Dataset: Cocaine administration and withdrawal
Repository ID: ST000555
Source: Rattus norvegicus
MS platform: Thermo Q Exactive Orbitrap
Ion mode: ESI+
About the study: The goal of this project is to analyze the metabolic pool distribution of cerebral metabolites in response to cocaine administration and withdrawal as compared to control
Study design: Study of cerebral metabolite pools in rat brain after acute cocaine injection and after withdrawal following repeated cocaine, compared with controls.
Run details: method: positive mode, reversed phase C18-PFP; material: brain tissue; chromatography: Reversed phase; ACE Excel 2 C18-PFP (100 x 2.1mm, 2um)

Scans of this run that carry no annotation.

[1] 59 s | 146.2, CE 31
peak 60.2 15.8
peak 85.1 26.0
peak 86.1 32.0
peak 87.1 100.0
peak 88.1 3.6
peak 99.1 3.4
peak 104.1 81.7
peak 105.2 3.5
peak 111.1 2.0
peak 127.1 21.2
peak 128.1 100.0
peak 129.0 56.6
peak 130.1 3.5

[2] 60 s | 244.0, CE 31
peak 112.2 100.0

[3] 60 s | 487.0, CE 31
peak 244.0 100.0

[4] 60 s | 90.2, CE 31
peak 61.9 28.1
peak 72.2 100.0
peak 73.1 6.2

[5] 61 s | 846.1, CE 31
peak 288.9 9.7
peak 324.9 33.3
peak 374.3 3.5
peak 485.1 2.2
peak 486.4 100.0
peak 487.1 4.0
peak 502.8 4.6
peak 504.9 5.7
peak 647.3 13.3
peak 648.7 99.6
peak 665.0 2.9
peak 666.5 67.9
peak 810.5 35.0
peak 811.2 24.6
peak 828.7 78.9

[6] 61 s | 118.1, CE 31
peak 72.1 100.0

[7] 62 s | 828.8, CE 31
peak 286.4 6.7
peak 325.0 44.2
peak 485.9 15.2
peak 486.8 59.3
peak 504.4 13.1
peak 602.5 21.7
peak 648.6 86.5
peak 667.2 16.0
peak 810.8 100.0

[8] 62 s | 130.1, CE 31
peak 84.1 100.0
peak 85.2 2.4
peak 112.0 16.1

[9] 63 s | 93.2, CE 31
peak 57.2 11.1
peak 75.1 100.0

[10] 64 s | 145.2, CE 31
peak 85.1 100.0
peak 86.1 6.7
peak 99.1 4.1
peak 103.2 5.4
peak 127.1 51.7

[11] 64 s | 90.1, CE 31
peak 60.4 2.3
peak 61.3 14.2
peak 62.1 29.9
peak 72.1 100.0
peak 73.1 8.3

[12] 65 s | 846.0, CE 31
peak 325.2 27.0
peak 366.1 8.9
peak 430.9 26.5
peak 455.3 17.1
peak 486.2 35.0
peak 486.9 25.0
peak 505.2 9.7
peak 626.2 8.0
peak 648.2 18.8
peak 648.8 56.3
peak 655.7 10.1
peak 666.8 23.2
peak 672.9 9.4
peak 689.7 7.1
peak 810.8 100.0
peak 827.1 51.7
peak 828.8 49.2
peak 835.9 10.4

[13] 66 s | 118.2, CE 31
peak 72.1 100.0

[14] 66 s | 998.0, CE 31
peak 288.9 2.8
peak 324.9 77.5
peak 450.9 2.7
peak 486.1 27.4
peak 486.8 100.0
peak 504.8 4.1
peak 648.0 10.0
peak 648.7 59.8
peak 666.2 3.0
peak 666.9 9.6
peak 810.2 3.0
peak 810.9 13.3
peak 828.4 3.5
peak 829.0 3.8

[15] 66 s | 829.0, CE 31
peak 249.3 2.9
peak 271.3 2.9
peak 289.0 5.4
peak 325.0 68.0
peak 384.6 2.8
peak 485.9 33.5
peak 486.7 100.0
peak 504.5 4.8
peak 546.9 4.9
peak 648.4 33.6
peak 649.0 31.5
peak 649.8 2.7
peak 660.3 2.9
peak 666.6 14.3
peak 667.4 5.6
peak 810.8 37.6

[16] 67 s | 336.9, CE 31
peak 169.2 100.0

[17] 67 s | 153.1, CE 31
peak 107.1 31.8
peak 136.0 100.0

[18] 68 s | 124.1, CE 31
peak 58.2 2.8
peak 67.2 2.9
peak 79.1 1.1
peak 80.1 0.8
peak 81.2 3.1
peak 95.1 2.9
peak 96.0 1.1
peak 97.1 4.2
peak 107.2 1.5
peak 124.0 100.0

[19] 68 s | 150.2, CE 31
peak 104.0 28.6
peak 133.0 100.0
peak 134.1 2.3

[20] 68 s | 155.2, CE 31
peak 107.2 9.3
peak 108.1 24.5
peak 109.1 30.1
peak 136.2 6.7
peak 137.1 92.2
peak 138.1 100.0

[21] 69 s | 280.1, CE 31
peak 262.1 100.0

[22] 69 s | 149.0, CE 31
peak 104.0 31.4
peak 131.1 4.3
peak 133.0 100.0

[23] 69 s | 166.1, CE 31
peak 131.1 2.2
peak 148.9 100.0

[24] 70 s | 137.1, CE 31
peak 64.0 1.6
peak 65.1 3.6
peak 73.2 1.1
peak 78.2 1.8
peak 81.2 10.0
peak 85.2 2.5
peak 89.1 2.1
peak 90.2 5.9
peak 91.1 2.8
peak 91.9 1.1
peak 93.9 4.7
peak 95.2 11.5
peak 100.2 8.8
peak 108.1 4.5
peak 109.5 4.9
peak 110.2 1.4
peak 119.1 52.3
peak 137.2 100.0

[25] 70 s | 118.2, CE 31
peak 72.2 100.0

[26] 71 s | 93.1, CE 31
peak 57.1 10.3
peak 75.1 100.0

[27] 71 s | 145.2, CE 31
peak 85.1 100.0
peak 86.1 6.7
peak 103.2 4.7
peak 127.1 39.3

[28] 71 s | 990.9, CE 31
peak 324.7 14.7
peak 486.4 77.9
peak 487.2 7.4
peak 648.3 32.3
peak 681.2 14.7
peak 811.1 36.6
peak 833.4 6.9
peak 899.2 53.6
peak 926.5 6.5
peak 961.9 15.3
peak 971.8 9.7
peak 972.8 100.0
peak 973.5 44.6

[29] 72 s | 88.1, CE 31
peak 59.4 6.3
peak 60.2 29.0
peak 69.1 21.5
peak 70.0 100.0
peak 71.1 11.4

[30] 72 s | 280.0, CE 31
peak 221.2 4.8
peak 262.1 100.0
